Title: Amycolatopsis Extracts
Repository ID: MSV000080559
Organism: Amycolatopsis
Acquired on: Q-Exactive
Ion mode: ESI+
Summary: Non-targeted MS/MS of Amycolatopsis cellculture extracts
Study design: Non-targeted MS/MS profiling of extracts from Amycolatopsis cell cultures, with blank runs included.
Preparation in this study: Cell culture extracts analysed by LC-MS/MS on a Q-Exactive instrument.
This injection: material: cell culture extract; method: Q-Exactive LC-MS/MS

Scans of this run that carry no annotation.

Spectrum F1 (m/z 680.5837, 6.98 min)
89.060 <2>
95.085 <2>
165.091 <2>
207.102 <6>
235.097 <5>
245.153 <11>
253.107 <4>
263.164 <20>
273.149 <4>
291.159 <17>
309.169 <21>
311.294 <7>
327.076 <10>
365.232 <5>
383.141 <27>
421.208 <7>
439.204 <55>
495.266 <100>
551.329 <61>
607.392 <49>
617.509 <2>
663.453 <39>

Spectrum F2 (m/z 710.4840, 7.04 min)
88.022 <38>
116.053 <100>
124.087 <7>
125.082 <2>
148.025 <87>
150.041 <12>
207.102 <37>
235.097 <13>
423.223 <23>
440.193 <4>
479.286 <3>
505.389 <5>
535.348 <5>
591.408 <4>
646.510 <4>
710.488 <8>

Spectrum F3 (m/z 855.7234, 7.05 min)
81.070 <2>
83.086 <2>
97.102 <2>
116.071 <8>
121.102 <1>
232.206 <56>
302.151 <2>
305.165 <1>
308.297 <5>
352.286 <12>
583.483 <18>
855.720 <100>

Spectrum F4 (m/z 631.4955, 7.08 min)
282.161 <2>
306.125 <6>
362.188 <17>
418.251 <41>
474.313 <100>
530.376 <58>
586.439 <64>
631.502 <4>

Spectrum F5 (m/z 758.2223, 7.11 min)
91.057 <31>
149.045 <16>
167.056 <34>
221.085 <8>
225.043 <19>
227.022 <3>
239.095 <25>
281.050 <10>
283.030 <4>
285.009 <10>
295.103 <2>
299.061 <100>
324.986 <2>
341.017 <4>
342.998 <4>
344.977 <16>
355.070 <15>
359.029 <39>
415.037 <15>
429.089 <14>
447.346 <2>
503.108 <9>

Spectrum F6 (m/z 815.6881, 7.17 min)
81.070 <1>
83.086 <1>
95.086 <1>
97.101 <2>
109.101 <1>
116.071 <5>
121.102 <1>
135.117 <1>
178.159 <35>
293.222 <3>
308.294 <2>
322.310 <4>
352.285 <4>
366.301 <6>
485.446 <2>
499.463 <3>
529.437 <11>
543.452 <19>
815.688 <100>

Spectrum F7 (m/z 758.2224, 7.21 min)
91.057 <33>
149.045 <17>
167.056 <36>
221.085 <8>
225.043 <20>
227.022 <3>
239.095 <25>
281.051 <10>
283.030 <4>
285.009 <10>
295.103 <2>
299.061 <100>
324.986 <2>
341.018 <3>
342.998 <4>
344.977 <16>
355.070 <15>
359.029 <40>
415.037 <14>
429.089 <14>
447.346 <3>
503.108 <9>

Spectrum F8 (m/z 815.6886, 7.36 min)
81.070 <1>
83.086 <2>
95.086 <1>
97.101 <1>
109.101 <1>
116.071 <5>
121.101 <1>
178.159 <33>
248.201 <1>
293.222 <2>
308.294 <3>
319.202 <1>
322.310 <4>
352.285 <3>
366.300 <6>
485.446 <1>
499.463 <3>
529.437 <12>
543.452 <17>
815.688 <100>

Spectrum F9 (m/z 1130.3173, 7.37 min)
91.057 <100>
149.045 <29>
167.055 <65>
221.084 <19>
225.043 <60>
226.044 <10>
239.095 <86>
240.096 <20>
281.050 <10>
285.009 <41>
299.062 <99>
300.062 <37>
301.060 <23>
355.070 <71>
356.068 <35>
357.068 <29>
359.028 <57>
360.029 <31>
361.027 <30>
429.090 <40>
431.087 <23>
603.495 <47>

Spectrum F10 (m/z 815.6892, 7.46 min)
81.070 <1>
83.086 <1>
95.086 <1>
97.101 <1>
109.102 <1>
116.071 <4>
135.117 <1>
178.159 <33>
293.223 <2>
308.294 <2>
322.311 <3>
352.285 <4>
366.301 <4>
485.450 <1>
499.464 <3>
529.436 <12>
543.452 <18>
771.695 <1>
815.688 <100>

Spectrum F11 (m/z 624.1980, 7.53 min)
83.086 <6>
85.101 <5>
89.060 <5>
91.058 <7>
99.022 <5>
101.867 <5>
117.091 <8>
226.046 <5>
255.232 <8>
269.247 <47>
283.263 <98>
297.278 <100>
311.293 <71>
361.896 <7>
604.844 <7>

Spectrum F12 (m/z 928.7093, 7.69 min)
81.070 <3>
95.086 <5>
97.101 <3>
135.104 <7>
136.112 <5>
162.128 <7>
163.136 <39>
178.159 <2>
180.175 <2>
184.073 <3>
206.191 <50>
208.206 <5>
260.104 <10>
302.150 <7>
304.167 <100>
306.182 <6>
332.125 <5>
362.137 <5>
376.226 <23>
553.482 <9>
856.643 <27>
928.697 <19>

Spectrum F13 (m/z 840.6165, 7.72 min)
162.128 <3>
178.160 <2>
204.175 <31>
222.186 <5>
260.104 <8>
302.151 <100>
303.154 <2>
567.497 <3>
840.612 <19>
